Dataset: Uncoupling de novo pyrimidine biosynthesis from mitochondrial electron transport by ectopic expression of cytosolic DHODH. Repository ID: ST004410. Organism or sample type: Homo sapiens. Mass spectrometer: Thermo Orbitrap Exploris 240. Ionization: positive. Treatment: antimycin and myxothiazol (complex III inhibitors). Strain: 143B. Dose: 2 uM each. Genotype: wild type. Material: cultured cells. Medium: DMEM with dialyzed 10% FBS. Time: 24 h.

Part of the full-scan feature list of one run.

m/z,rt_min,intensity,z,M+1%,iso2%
102.091,7.46,6.2e4,-,-,-
405.209,7.47,4.9e5,1,22,-
187.126,7.47,2.1e5,-,-,-
827.997,7.47,1.7e5,-,-,-
352.055,7.47,1.1e5,-,-,-
89.107,7.47,9.2e4,-,-,-
217.107,7.47,8.8e4,-,-,-
74.015,7.47,8.5e4,-,-,-
470.261,7.47,8.0e4,-,-,-
346.047,7.49,3.4e5,-,-,-
340.154,7.49,2.5e5,-,-,-
638.161,7.49,1.7e5,-,-,-
477.162,7.49,1.5e5,-,-,-
110.027,7.49,1.3e5,-,-,-
520.182,7.49,1.3e5,-,-,-
77.023,7.49,1.2e5,-,-,-
289.049,7.49,9.5e4,-,-,-
201.112,7.49,6.9e4,-,-,-
130.046,7.50,5.1e5,-,-,-
147.051,7.50,3.5e5,-,-,-
267.195,7.50,1.1e5,-,-,-
147.036,7.50,1.1e5,-,-,-
283.175,7.50,1.1e5,-,-,-
264.253,7.50,7.7e4,-,-,-
530.219,7.50,7.4e4,-,-,-
147.067,7.52,4.4e5,-,-,-
147.100,7.52,3.7e5,-,-,-
308.102,7.52,2.5e5,-,-,-
510.080,7.52,1.8e5,-,-,-
659.139,7.52,1.4e5,-,-,-
492.107,7.52,1.2e5,-,-,-
315.115,7.52,1.1e5,-,-,-
378.285,7.52,8.8e4,-,-,-
100.112,7.52,7.9e4,-,-,-
454.160,7.54,4.8e5,-,-,-
147.097,7.54,2.1e5,-,-,-
147.109,7.54,1.8e5,-,-,-
246.181,7.54,1.4e5,-,-,-
150.084,7.55,2.4e5,-,-,-
332.069,7.55,1.7e5,-,-,-
177.033,7.55,1.6e5,-,-,-
656.149,7.55,1.1e5,-,-,-
330.080,7.55,9.8e4,-,-,-
130.047,7.57,9.4e5,-,-,-
828.179,7.57,3.9e5,-,-,-
585.284,7.57,2.6e5,-,-,-
147.052,7.58,5.1e5,-,-,-
152.032,7.58,2.9e5,-,-,-
179.091,7.58,2.2e5,-,-,-
246.018,7.58,1.8e5,-,-,-
146.081,7.58,1.4e5,-,-,-
312.165,7.58,1.2e5,-,-,-
371.047,7.58,1.1e5,-,-,-
331.092,7.58,1.0e5,-,-,-
461.184,7.58,9.8e4,-,-,-
209.138,7.58,8.2e4,-,-,-
349.065,7.60,7.1e5,-,-,-
495.134,7.60,5.1e5,-,-,-
244.023,7.60,4.7e5,-,-,-
351.061,7.60,2.4e5,-,-,-
73.028,7.60,1.4e5,-,-,-
85.028,7.60,1.3e5,-,-,-
746.299,7.60,1.3e5,-,-,-
85.052,7.60,1.2e5,-,-,-
75.032,7.60,1.1e5,-,-,-
225.054,7.61,5.9e5,-,-,-
348.070,7.61,2.8e5,-,-,-
497.130,7.61,2.7e5,-,-,-
359.168,7.61,1.9e5,-,-,-
185.032,7.61,1.9e5,-,-,-
80.049,7.61,1.7e5,-,-,-
272.258,7.61,1.4e5,-,-,-
77.023,7.61,1.3e5,-,-,-
360.160,7.61,9.7e4,-,-,-
171.076,7.63,7.3e5,1,19,-
73.902,7.63,8.8e4,-,-,-
130.053,7.64,9.1e5,-,-,-
131.047,7.64,5.1e5,-,-,-
73.791,7.64,3.9e5,-,-,-
146.092,7.64,1.7e5,-,-,-
387.153,7.64,1.2e5,-,-,-
130.047,7.66,8.1e5,-,-,-
147.083,7.66,7.3e5,-,-,-
386.068,7.66,1.8e5,-,-,-
230.113,7.66,1.6e5,-,-,-
336.275,7.66,1.6e5,-,-,-
147.086,7.69,3.5e5,-,-,-
352.125,7.69,2.1e5,-,-,-
542.069,7.69,1.7e5,-,-,-
128.071,7.69,1.1e5,-,-,-
671.095,7.69,9.2e4,-,-,-
123.055,7.71,1.0e6,1,8,-
268.139,7.71,2.3e5,-,-,-
166.107,7.71,1.9e5,-,-,-
286.151,7.72,2.5e5,-,-,-
269.211,7.72,1.8e5,-,-,-
264.055,7.72,1.3e5,-,-,-
199.169,7.72,8.6e4,-,-,-
156.991,7.72,7.1e4,-,-,-
847.183,7.74,3.5e5,-,-,-
179.048,7.74,3.5e5,-,-,-
893.522,7.74,2.4e5,-,-,-
298.957,7.74,1.9e5,-,-,-
289.049,7.74,1.8e5,-,-,-
573.106,7.74,1.1e5,-,-,-
308.079,7.75,3.7e5,-,-,-
893.598,7.75,2.7e5,-,-,-
184.106,7.75,2.7e5,-,-,-
352.306,7.75,2.3e5,-,-,-
148.055,7.75,2.3e5,-,-,-
77.023,7.75,2.1e5,-,-,-
330.142,7.75,1.9e5,-,-,-
441.176,7.75,1.4e5,-,-,-
258.145,7.75,1.3e5,-,-,-
98.984,7.75,9.9e4,-,-,-
184.051,7.75,7.2e4,-,-,-
551.124,7.77,3.1e5,-,-,-
144.982,7.77,2.9e5,-,-,-
340.028,7.77,2.5e5,-,-,-
87.055,7.77,2.3e5,-,-,-
820.224,7.77,1.6e5,-,-,-
130.159,7.77,1.1e5,-,-,-
224.113,7.77,9.7e4,-,-,-
213.101,7.77,9.6e4,-,-,-
172.152,7.77,9.4e4,-,-,-
255.195,7.77,7.5e4,-,-,-
263.050,7.78,5.2e5,-,-,-
256.176,7.78,2.5e5,-,-,-
674.223,7.78,2.3e5,-,-,-
148.083,7.78,2.2e5,-,-,-
233.059,7.78,2.2e5,-,-,-
473.139,7.78,1.4e5,-,-,-
244.166,7.78,1.2e5,-,-,-
162.022,7.78,1.1e5,-,-,-
148.097,7.78,9.5e4,-,-,-
76.022,7.78,9.2e4,-,-,-
193.134,7.78,9.2e4,-,-,-
91.058,7.78,9.1e4,-,-,-
133.086,7.78,8.8e4,-,-,-
269.247,7.78,8.8e4,-,-,-
68.353,7.78,8.7e4,-,-,-
519.179,7.80,6.4e5,1,24,-
179.049,7.80,4.9e5,-,-,-
306.076,7.80,2.6e5,-,-,-
105.074,7.80,2.5e5,-,-,-
98.984,7.80,2.4e5,-,-,-
76.021,7.80,2.2e5,-,-,-
364.011,7.80,2.0e5,-,-,-
175.096,7.80,1.7e5,-,-,-
177.033,7.80,1.4e5,-,-,-
529.113,7.80,1.3e5,-,-,-
116.034,7.80,8.9e4,-,-,-
309.089,7.81,6.6e5,-,-,-
306.181,7.81,1.3e5,-,-,-
168.065,7.81,1.1e5,-,-,-
91.785,7.81,1.0e5,-,-,-
289.238,7.81,9.8e4,-,-,-
684.203,7.81,9.3e4,-,-,-
237.185,7.81,7.6e4,-,-,-
798.242,7.83,4.1e5,1,47,-
184.047,7.83,1.4e5,-,-,-
380.301,7.83,1.1e5,-,-,-
330.080,7.83,9.5e4,-,-,-
272.172,7.83,9.2e4,-,-,-
315.159,7.83,8.9e4,-,-,-
282.155,7.83,8.2e4,-,-,-
86.060,7.85,6.3e5,-,-,-
87.044,7.85,5.5e5,-,-,-
637.157,7.85,4.7e5,1,32,-
172.060,7.85,2.8e5,-,-,-
103.087,7.85,1.4e5,-,-,-
112.087,7.85,8.9e4,-,-,-
233.077,7.86,1.6e5,-,-,-
277.199,7.86,1.6e5,-,-,-
264.253,7.86,8.8e4,-,-,-
371.316,7.86,8.4e4,-,-,-
118.086,7.88,7.7e5,-,-,-
523.147,7.88,6.0e5,-,-,-
829.915,7.88,3.3e5,-,-,-
98.984,7.88,2.4e5,-,-,-
511.064,7.88,1.4e5,-,-,-
284.033,7.88,1.2e5,-,-,-
283.122,7.88,1.1e5,-,-,-
184.033,7.88,8.4e4,-,-,-
361.183,7.89,3.6e5,-,-,-
706.213,7.89,2.0e5,-,-,-
359.148,7.89,1.9e5,-,-,-
234.077,7.89,1.8e5,-,-,-
893.752,7.89,1.4e5,-,-,-
100.039,7.89,1.2e5,-,-,-
103.058,7.89,1.1e5,-,-,-
513.127,7.89,1.0e5,-,-,-
97.991,7.89,9.4e4,-,-,-
148.056,7.91,7.0e5,-,-,-
198.053,7.91,4.4e5,-,-,-
238.045,7.91,3.5e5,-,-,-
148.066,7.91,3.1e5,-,-,-
777.109,7.91,3.0e5,-,-,-
545.129,7.91,2.5e5,-,-,-
893.834,7.91,1.4e5,-,-,-
